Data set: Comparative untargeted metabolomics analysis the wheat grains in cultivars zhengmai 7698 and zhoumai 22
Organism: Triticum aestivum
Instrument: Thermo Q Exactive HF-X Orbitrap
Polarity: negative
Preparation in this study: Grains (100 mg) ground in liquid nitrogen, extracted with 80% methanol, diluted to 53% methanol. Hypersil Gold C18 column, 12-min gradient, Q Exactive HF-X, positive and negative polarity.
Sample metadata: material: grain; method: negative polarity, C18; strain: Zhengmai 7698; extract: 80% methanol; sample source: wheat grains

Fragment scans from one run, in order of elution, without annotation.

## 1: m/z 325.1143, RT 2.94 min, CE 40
strong (>30%): 325.1166 220.1448 181.0733 220.1702 57.0337 301.0032 163.0622
medium (5-30%): 59.0128 52.9885

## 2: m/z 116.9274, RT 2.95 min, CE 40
strong (>30%): 116.9285 62.3907 99.9257 112.7801
medium (5-30%): 112.6419 98.4774 100.4760 68.0922 51.8894

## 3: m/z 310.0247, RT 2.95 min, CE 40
strong (>30%): 264.0189 190.0202
medium (5-30%): 301.0019 246.7931 131.0862 209.0153 158.8541 62.0087

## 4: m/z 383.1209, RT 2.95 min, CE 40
strong (>30%): 383.1248 180.0684 300.9739 190.9628 59.0131 113.1255

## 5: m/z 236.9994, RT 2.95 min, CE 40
strong (>30%): 120.9968 115.0038 96.9597 152.9978 169.0125 117.0189 185.8335 86.0837

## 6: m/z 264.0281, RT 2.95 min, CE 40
strong (>30%): 217.0597 180.0682
medium (5-30%): 72.0668 75.0573

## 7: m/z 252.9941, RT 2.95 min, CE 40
strong (>30%): 221.5415 221.5186 217.0640 171.6699 252.9957 72.0608 97.6665 202.7574 80.6589 56.8155

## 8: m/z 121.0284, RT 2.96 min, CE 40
strong (>30%): 121.0284
medium (5-30%): 83.5998 77.7432 62.3896 97.9440

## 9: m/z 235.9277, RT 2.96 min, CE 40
strong (>30%): 217.9858 120.9969 115.0036 152.9978
medium (5-30%): 147.8403 96.9599

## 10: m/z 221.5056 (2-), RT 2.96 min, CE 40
strong (>30%): 192.9282 217.2985
medium (5-30%): 59.0130 300.9927 62.3754 174.9186 71.0134 206.0239 113.0016 202.9156 85.0287 158.9239 115.9208 103.9198 63.7966 113.0243 190.9987 239.9968 91.2459

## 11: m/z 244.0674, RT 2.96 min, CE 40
strong (>30%): 216.0746 244.0702 175.9599 238.0397

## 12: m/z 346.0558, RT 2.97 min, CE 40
strong (>30%): 78.9580 300.9907 346.0607 96.9686
medium (5-30%): 224.8001 78.0761 287.9627 104.0183

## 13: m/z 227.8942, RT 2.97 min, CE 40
strong (>30%): 217.0716 217.0982
medium (5-30%): 159.9808 138.9082 221.2550 94.9319

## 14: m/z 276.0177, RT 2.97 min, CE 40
strong (>30%): 215.0114 186.0215 248.0235
medium (5-30%): 181.8991 102.9483 204.0340 232.0284 103.9195 230.0121 152.8510 66.9712 78.9798 140.1004 103.9908

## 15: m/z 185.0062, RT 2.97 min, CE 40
strong (>30%): 117.0182 156.8941 140.8992 116.9284 73.0290 156.9562 140.9608 57.9748 140.9449
medium (5-30%): 185.0059 141.0920 158.8259 159.0143 166.9709 158.8800 54.8997

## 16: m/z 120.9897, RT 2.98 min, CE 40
strong (>30%): 57.4182

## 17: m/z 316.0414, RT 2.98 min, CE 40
strong (>30%): 219.8465 180.0674 300.9990 248.0565 122.1579 137.8239 234.8687 76.9483

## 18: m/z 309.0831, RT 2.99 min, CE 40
strong (>30%): 146.0822 301.0102 309.0848 59.0129 163.9401 100.0903 254.7111 146.1847

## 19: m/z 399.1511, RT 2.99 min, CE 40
strong (>30%): 399.1552 300.9970 237.1024 218.7907 101.0241 145.8358

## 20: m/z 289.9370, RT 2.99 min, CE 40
strong (>30%): 215.3166 215.2904 62.3981
medium (5-30%): 261.8928 86.5068 56.3753 183.9753 52.1577

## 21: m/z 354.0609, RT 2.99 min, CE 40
strong (>30%): 354.0624 215.1307 153.9472 245.0493 143.0480 215.0789 229.8934 148.1169 132.8981

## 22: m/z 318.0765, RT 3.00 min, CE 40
strong (>30%): 215.1003
medium (5-30%): 128.0353 318.0797 300.9771 221.8428 67.0096

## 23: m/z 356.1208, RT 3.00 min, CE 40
strong (>30%): 217.9919 89.0238
medium (5-30%): 300.9823 129.0891 271.9055 267.1265 197.0850

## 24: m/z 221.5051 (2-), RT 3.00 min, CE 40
strong (>30%): 214.1277 192.9278
medium (5-30%): 174.9203 301.0092 62.4211 300.9679 202.9149 137.3292 161.0467 92.9951 103.9198 206.0222 138.8479 78.4285 84.1253 88.6611 88.2440 50.1966 73.6491

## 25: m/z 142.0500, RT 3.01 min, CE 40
strong (>30%): 62.4349 70.1747 123.2340 52.2489

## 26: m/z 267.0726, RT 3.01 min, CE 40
strong (>30%): 267.0711 217.8209 135.0318
medium (5-30%): 113.0240 217.7955 182.1012 78.0415

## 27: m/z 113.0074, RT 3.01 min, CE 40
strong (>30%): 64.2956 67.2708

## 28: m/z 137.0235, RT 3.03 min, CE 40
strong (>30%): 62.4048 99.3078 101.3997

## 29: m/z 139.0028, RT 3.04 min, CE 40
strong (>30%): 62.3828 123.6505 107.6774 67.1735 112.2608 59.3162

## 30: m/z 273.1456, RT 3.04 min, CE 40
strong (>30%): 216.9472 227.0678 216.9729
medium (5-30%): 62.3775 227.2906 99.8199 68.4041 100.4091 52.8029 57.6332 59.3196

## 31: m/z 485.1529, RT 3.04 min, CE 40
strong (>30%): 300.9934 340.8654 259.1992 271.8958

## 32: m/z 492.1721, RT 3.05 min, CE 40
strong (>30%): 215.9331
medium (5-30%): 301.0080 300.9738 492.1740 275.1361 54.0773

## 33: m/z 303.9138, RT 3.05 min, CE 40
strong (>30%): 216.8871 300.9912
medium (5-30%): 216.8611 52.0253 220.0395

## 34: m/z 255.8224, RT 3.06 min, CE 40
strong (>30%): 219.8460
medium (5-30%): 216.9900 59.9896

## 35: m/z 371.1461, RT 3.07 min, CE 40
strong (>30%): 219.1731 150.0550 353.1404
medium (5-30%): 300.9958 122.0609 245.2179 317.1939 218.7863 145.8283

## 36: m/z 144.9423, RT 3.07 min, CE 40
strong (>30%): 111.8821 92.0332 64.9742 95.1310

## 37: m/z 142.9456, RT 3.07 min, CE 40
strong (>30%): 62.3618 81.5158 85.7331 133.9814 58.4904 70.6386

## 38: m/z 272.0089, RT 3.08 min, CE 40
strong (>30%): 221.5347 226.0071 243.8652 221.5125 216.5858 77.8531 138.8829 124.7777
medium (5-30%): 216.6069

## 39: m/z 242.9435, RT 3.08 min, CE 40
strong (>30%): 174.9553 146.9602
medium (5-30%): 118.9652
weak (<5%): 87.0079 72.1051

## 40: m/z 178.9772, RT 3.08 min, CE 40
strong (>30%): 134.9870 90.9970 178.9775
medium (5-30%): 150.9532 59.0126
weak (<5%): 71.0127 122.9584 92.9947

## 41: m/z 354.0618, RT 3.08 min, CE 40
strong (>30%): 300.9950 215.1064 77.0443 57.0662 215.1619

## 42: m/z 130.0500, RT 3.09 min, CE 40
strong (>30%): 62.3691 64.3540 67.4927 67.5651 64.8973

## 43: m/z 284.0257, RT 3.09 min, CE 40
strong (>30%): 256.0348 114.9511
medium (5-30%): 98.9556 161.8221 166.9957 179.9015 271.7437

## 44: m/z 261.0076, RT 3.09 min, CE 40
strong (>30%): 218.2741 181.0516 226.1466 66.9609
medium (5-30%): 129.9615 129.1526 70.0179

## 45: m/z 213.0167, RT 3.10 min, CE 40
strong (>30%): 87.0082 168.9397 150.9154 213.0199 114.0555 118.8946 192.9924 117.0845 203.7790

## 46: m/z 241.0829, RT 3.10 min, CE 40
strong (>30%): 173.0451 241.0827 216.7938 150.9142 113.0248 212.9183
medium (5-30%): 216.8194 168.9270 212.8954 151.0517 162.8949 160.8088 194.9073 194.9575 182.8997

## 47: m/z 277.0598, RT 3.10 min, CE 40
strong (>30%): 219.8981
medium (5-30%): 187.0246 124.0086 237.0279 113.0233 206.0660

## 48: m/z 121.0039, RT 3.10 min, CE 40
strong (>30%): 87.9795 57.0887 85.9149

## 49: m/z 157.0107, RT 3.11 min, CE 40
strong (>30%): 89.0233
medium (5-30%): 97.0042 114.0312
weak (<5%): 96.9595 127.0039 128.9008 88.9874 113.0608 68.9977 115.0038

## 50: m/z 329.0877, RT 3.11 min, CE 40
strong (>30%): 216.9314
medium (5-30%): 301.0030 167.0358 142.9470 198.9374 175.1384 300.9699 54.0348 55.9413 72.9916 316.0084

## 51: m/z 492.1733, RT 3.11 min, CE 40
strong (>30%): 217.8045 217.8301 301.0039 492.1729 150.0569
medium (5-30%): 418.1436 272.2372 468.7755 166.2089 79.1095

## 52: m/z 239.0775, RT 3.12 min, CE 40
strong (>30%): 210.8980 102.9565 192.8858 55.9163 61.0615 52.9750 113.0544

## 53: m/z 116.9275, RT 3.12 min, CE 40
strong (>30%): 116.9285 62.4468 89.8369
medium (5-30%): 56.6530 55.0667 100.3703 79.2601

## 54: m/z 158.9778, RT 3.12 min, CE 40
strong (>30%): 130.9826
medium (5-30%): 102.9875 86.9927 114.9875 158.9795
weak (<5%): 70.9977 144.0073 99.0086

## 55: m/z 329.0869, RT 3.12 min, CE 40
strong (>30%): 61.9877 301.0022 167.0363 123.0452 59.0131 166.8601
medium (5-30%): 57.0540 74.9783

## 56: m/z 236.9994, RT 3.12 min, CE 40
strong (>30%): 120.9955 115.0041 132.9907 152.9969 103.9200
medium (5-30%): 71.0130 228.7786 176.1594 50.9658

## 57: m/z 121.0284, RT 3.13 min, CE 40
strong (>30%): 121.0286
medium (5-30%): 62.3921 62.3891 105.5163 98.4637 107.8201 68.1569

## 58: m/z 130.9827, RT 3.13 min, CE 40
strong (>30%): 62.3897 54.4050 53.8636 109.5987 56.1441 88.2422 55.0372

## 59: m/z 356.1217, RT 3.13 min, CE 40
strong (>30%): 89.0239 300.9917 215.0869 215.1035

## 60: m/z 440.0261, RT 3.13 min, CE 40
strong (>30%): 214.9601
medium (5-30%): 300.9843 171.9471 141.0565 105.9906 376.9529 365.0678 430.1683 57.0675
